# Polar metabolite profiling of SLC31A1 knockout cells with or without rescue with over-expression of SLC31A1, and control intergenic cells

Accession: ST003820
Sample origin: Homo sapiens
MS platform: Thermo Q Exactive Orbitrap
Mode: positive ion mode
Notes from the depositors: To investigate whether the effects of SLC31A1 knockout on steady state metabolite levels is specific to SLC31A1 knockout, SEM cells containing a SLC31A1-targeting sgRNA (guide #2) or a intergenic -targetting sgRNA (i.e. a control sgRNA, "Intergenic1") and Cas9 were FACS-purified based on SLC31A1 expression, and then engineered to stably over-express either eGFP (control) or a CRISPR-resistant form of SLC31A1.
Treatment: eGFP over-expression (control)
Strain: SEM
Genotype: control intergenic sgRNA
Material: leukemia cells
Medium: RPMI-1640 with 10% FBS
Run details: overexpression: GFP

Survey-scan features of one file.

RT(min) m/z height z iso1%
1.69 718.574 7.6e6 1 50
1.69 84.509 7.1e6 - -
1.69 794.605 7.0e6 1 50
1.69 752.558 6.4e6 1 43
1.69 756.554 6.0e6 1 52
1.69 84.508 5.7e6 - -
1.69 149.023 5.5e6 - -
1.69 838.631 5.2e6 1 43
1.69 796.620 5.1e6 1 60
1.69 792.554 5.0e6 1 45
1.69 768.590 5.0e6 1 59
1.69 856.584 4.7e6 1 56
1.69 744.590 4.5e6 1 51
1.69 750.542 4.2e6 1 50
1.69 704.525 4.2e6 1 46
1.69 87.399 4.1e6 - -
1.69 794.568 4.1e6 1 44
1.69 724.527 4.0e6 1 42
1.69 718.538 3.9e6 1 68
1.69 830.569 3.8e6 1 44
1.69 766.574 3.8e6 1 60
1.69 854.569 3.6e6 1 47
1.72 703.575 5.3e7 1 44
1.72 184.073 3.5e7 1 5
1.72 746.569 1.9e7 1 42
1.72 766.537 7.0e6 1 39
1.72 125.000 5.9e6 - -
1.72 701.558 5.1e6 1 33
1.75 393.286 2.5e7 1 24
1.75 460.328 6.5e6 1 30
1.77 376.259 2.6e7 1 24
1.80 163.075 1.4e7 1 12
1.80 103.086 1.0e7 - -
1.80 421.317 6.4e6 1 22
1.80 118.065 5.4e6 - -
1.80 813.683 4.4e6 1 46
1.80 105.033 3.8e6 - -
1.83 315.122 8.2e6 1 23
1.85 149.060 6.6e7 1 10
1.88 366.285 2.2e7 1 20
1.88 312.101 8.5e6 - -
1.88 524.371 6.2e6 1 25
1.91 496.340 3.6e6 1 25
1.96 264.078 7.4e6 1 18
1.96 152.107 5.0e6 - -
2.04 160.043 1.8e7 1 7
2.04 335.106 1.1e7 1 18
2.04 176.071 1.1e7 1 9
2.04 380.164 4.2e6 1 38
2.06 274.201 2.6e8 1 15
2.06 170.118 2.5e8 1 9
2.06 242.175 9.4e7 1 14
2.06 100.076 6.4e6 - -
2.06 432.280 6.1e6 - -
2.06 111.081 5.2e6 - -
2.06 140.107 4.3e6 - -
2.06 476.307 4.2e6 - -
2.09 228.159 7.5e7 1 12
2.09 226.180 6.9e6 1 13
2.09 388.254 6.6e6 - -
2.09 213.098 5.4e6 - -
2.12 459.068 9.1e6 1 24
2.12 344.228 4.9e6 - -
2.14 101.107 9.4e6 - -
2.14 283.175 4.8e6 - -
2.14 300.202 4.2e6 - -
2.17 73.076 2.0e7 - -
2.17 239.149 1.6e7 1 11
2.17 169.072 8.4e6 - -
2.17 154.097 7.7e6 - -
2.17 126.066 6.8e6 - -
2.17 155.093 6.4e6 - -
2.17 168.113 6.3e6 - -
2.17 199.083 6.2e6 - -
2.17 179.093 5.9e6 - -
2.17 193.108 5.2e6 - -
2.17 150.103 5.1e6 - -
2.17 181.108 5.0e6 - -
2.17 285.130 4.8e6 - -
2.17 114.066 4.6e6 - -
2.17 220.119 4.5e6 - -
2.17 169.108 4.5e6 - -
2.17 231.109 4.5e6 - -
2.17 175.098 4.5e6 - -
2.17 253.104 4.4e6 - -
2.17 202.109 4.3e6 - -
2.17 152.082 4.3e6 - -
2.17 138.066 4.2e6 - -
2.17 166.097 4.1e6 - -
2.17 233.124 4.0e6 - -
2.17 208.119 3.6e6 - -
2.17 201.098 3.6e6 - -
2.17 156.077 3.6e6 - -
2.17 443.197 3.6e6 - -
2.17 170.092 3.4e6 - -
2.17 194.104 3.4e6 - -
2.17 271.115 3.4e6 - -
2.17 207.124 3.4e6 - -
2.25 192.159 1.5e7 - -
2.28 87.092 2.3e7 1 4
